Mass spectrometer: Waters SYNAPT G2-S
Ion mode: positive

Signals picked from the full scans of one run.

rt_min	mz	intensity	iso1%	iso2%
9.84	259.114	5.6e2	-	-
9.84	816.679	4.9e2	66	-
9.84	133.076	4.2e2	-	-
9.84	207.097	4.0e2	-	-
9.84	106.951	3.8e2	-	-
9.84	138.091	3.5e2	-	-
9.84	165.048	3.1e2	-	-
9.84	823.672	2.4e2	-	-
9.90	741.598	1.4e3	-	-
9.90	457.347	9.3e2	-	-
9.90	147.092	3.9e2	-	-
9.90	221.162	3.4e2	-	-
9.90	325.198	2.9e2	-	-
9.90	249.146	2.9e2	-	-
9.90	307.151	2.9e2	-	-
9.90	152.082	2.9e2	-	-
9.90	265.142	2.2e2	-	-
9.98	837.647	1.4e3	-	-
9.98	779.690	9.1e2	-	-
9.98	301.161	9.0e2	-	-
9.98	771.635	8.7e2	-	-
9.98	816.668	5.7e2	-	-
9.98	775.583	4.5e2	-	-
9.98	844.720	4.4e2	-	-
9.98	182.191	3.9e2	-	-
9.98	803.631	3.4e2	-	-
9.98	272.154	3.3e2	-	-
9.98	133.086	2.9e2	-	-
9.98	190.134	2.8e2	-	-
10.04	257.136	1.3e3	-	-
10.04	213.111	1.2e3	-	-
10.04	109.076	6.9e2	-	-
10.04	746.596	6.7e2	-	-
10.04	771.604	6.4e2	-	-
10.04	289.156	6.2e2	-	-
10.04	843.688	5.4e2	-	-
10.04	812.652	5.2e2	-	-
10.04	814.655	5.0e2	-	-
10.04	797.700	4.2e2	-	-
10.04	825.616	4.2e2	-	-
10.04	785.659	4.0e2	-	-
10.04	126.078	3.7e2	-	-
10.04	135.092	3.1e2	-	-
10.04	796.677	2.7e2	-	-
10.09	363.250	9.9e2	-	-
10.09	760.607	8.1e2	58	-
10.09	284.294	6.6e2	-	-
10.09	775.601	4.9e2	-	-
10.09	261.147	4.2e2	-	-
10.09	830.678	3.8e2	-	-
10.09	180.113	3.3e2	-	-
10.09	299.145	3.2e2	-	-
10.17	495.338	9.0e2	-	-
10.17	617.504	6.2e2	-	-
10.17	838.647	6.0e2	-	-
10.17	471.366	5.2e2	-	-
10.17	273.094	4.5e2	-	-
10.17	816.616	4.5e2	-	-
10.17	786.605	4.2e2	-	-
10.17	292.073	3.6e2	-	-
10.17	598.489	3.1e2	-	-
10.23	123.092	1.4e3	-	-
10.23	383.312	1.2e3	-	-
10.23	153.102	5.3e2	-	-
10.23	427.338	5.0e2	-	-
10.23	758.620	4.7e2	-	-
10.23	231.143	4.7e2	-	-
10.23	150.091	4.5e2	-	-
10.23	190.098	4.1e2	-	-
10.23	831.659	4.1e2	-	-
10.23	785.589	3.5e2	-	-
10.23	232.170	3.5e2	-	-
10.23	329.158	3.1e2	-	-
10.23	179.130	2.9e2	-	-
10.23	291.156	2.6e2	-	-
10.31	849.677	5.1e2	-	-
10.31	769.682	4.7e2	-	-
10.31	136.087	4.5e2	-	-
10.31	757.583	4.2e2	-	-
10.31	732.614	3.3e2	-	-
10.31	153.114	3.3e2	-	-
10.31	157.084	3.1e2	-	-
10.31	834.708	3.0e2	-	-
10.31	106.951	2.3e2	-	-
10.31	823.637	1.9e2	-	-
10.36	175.132	7.9e2	-	-
10.36	329.193	5.0e2	-	-
10.36	176.118	4.4e2	-	-
10.36	156.080	4.2e2	-	-
10.36	786.628	4.1e2	-	-
10.36	149.108	4.0e2	-	-
10.36	590.487	3.3e2	-	-
10.36	174.102	2.1e2	-	-
10.44	745.591	1.1e3	-	-
10.44	789.610	9.6e2	-	-
10.44	795.679	8.2e2	-	-
10.44	245.100	7.8e2	-	-
10.44	808.709	4.2e2	-	-
10.44	166.109	3.3e2	-	-
10.44	188.118	2.7e2	-	-
10.50	187.094	5.3e2	-	-
10.50	817.713	4.9e2	-	-
10.50	178.122	4.7e2	-	-
10.50	839.636	4.2e2	-	-
10.50	192.113	3.6e2	-	-
10.50	133.076	3.5e2	-	-
10.50	763.655	3.3e2	-	-
10.50	818.611	2.9e2	-	-
10.50	262.179	2.5e2	-	-
10.56	838.658	8.5e2	-	-
10.56	783.573	6.4e2	-	-
10.56	152.119	5.2e2	-	-
10.56	308.207	3.6e2	-	-
10.56	828.664	3.1e2	-	-
10.56	100.076	3.0e2	-	-
10.56	685.203	2.2e2	-	-
10.64	215.089	6.6e2	-	-
10.64	817.626	5.6e2	-	-
10.64	754.660	5.1e2	-	-
10.64	806.686	5.0e2	-	-
10.64	273.131	3.5e2	-	-
10.64	192.139	3.1e2	-	-
10.64	601.508	3.0e2	-	-
10.64	835.716	2.9e2	-	-
10.64	375.211	2.6e2	-	-
10.64	813.618	2.3e2	-	-
10.69	846.720	1.1e3	30	-
10.69	245.136	5.5e2	-	-
10.69	104.071	5.1e2	-	-
10.69	172.153	4.3e2	-	-
10.69	467.372	4.3e2	-	-
10.69	780.687	3.5e2	-	-
10.69	214.253	3.5e2	-	-
10.69	221.115	3.2e2	-	-
10.69	790.620	3.0e2	-	-
10.69	782.684	2.9e2	-	-
10.69	295.152	2.6e2	-	-
10.77	236.167	1.3e3	-	-
10.77	343.132	9.6e2	-	-
10.77	786.605	4.9e2	-	-
10.77	830.701	4.5e2	-	-
10.77	803.642	4.2e2	-	-
10.77	831.696	4.1e2	-	-
10.77	138.092	3.8e2	-	-
10.77	688.572	3.6e2	-	-
10.77	849.668	3.5e2	-	-
10.77	186.185	3.0e2	-	-
10.77	737.655	2.6e2	-	-
10.83	812.644	8.0e2	-	-
10.83	802.649	7.9e2	-	-
10.83	136.022	6.9e2	-	-
10.83	844.722	5.2e2	-	-
10.83	285.203	4.8e2	-	-
10.83	759.586	4.4e2	59	-
10.83	367.335	4.0e2	-	-
10.83	304.299	3.8e2	-	-
10.83	178.134	3.6e2	-	-
10.83	663.452	3.4e2	-	-
10.83	837.727	3.2e2	-	-
10.83	325.271	3.0e2	-	-
10.83	175.098	2.9e2	-	-
10.83	207.100	2.8e2	-	-
10.83	152.107	2.4e2	-	-
10.91	837.657	1.3e3	-	-
10.91	764.670	1.3e3	-	-
10.91	736.641	1.1e3	63	-
10.91	591.500	7.6e2	-	-
10.91	742.602	6.8e2	-	-
10.91	795.630	6.6e2	-	-
10.91	845.668	5.8e2	-	-
10.91	235.130	5.6e2	-	-
10.91	804.710	5.1e2	-	-
10.91	289.153	5.1e2	-	-
10.91	840.687	5.0e2	-	-
10.91	760.614	4.8e2	-	-
10.91	729.597	4.6e2	-	-
10.91	839.715	4.6e2	-	-
10.91	712.643	4.3e2	-	-
10.91	151.087	4.0e2	-	-
10.91	791.689	3.9e2	-	-
10.91	842.629	3.7e2	-	-
10.91	279.157	3.6e2	-	-
10.91	258.139	3.5e2	-	-
10.91	547.470	3.5e2	-	-
10.91	817.669	3.4e2	-	-
10.91	731.560	3.2e2	-	-
10.91	207.096	2.9e2	-	-
10.91	571.473	2.9e2	-	-
10.91	228.231	2.5e2	-	-
10.91	166.122	2.5e2	-	-
10.97	311.126	1.8e3	-	-
10.97	261.109	1.5e3	-	-
10.97	744.617	1.1e3	-	-
10.97	301.141	1.0e3	-	-
10.97	715.585	1.0e3	49	-
10.97	771.642	1.0e3	-	-
10.97	731.613	8.2e2	-	-
10.97	762.658	5.4e2	-	-
10.97	149.082	5.4e2	-	-
10.97	817.639	4.9e2	-	-
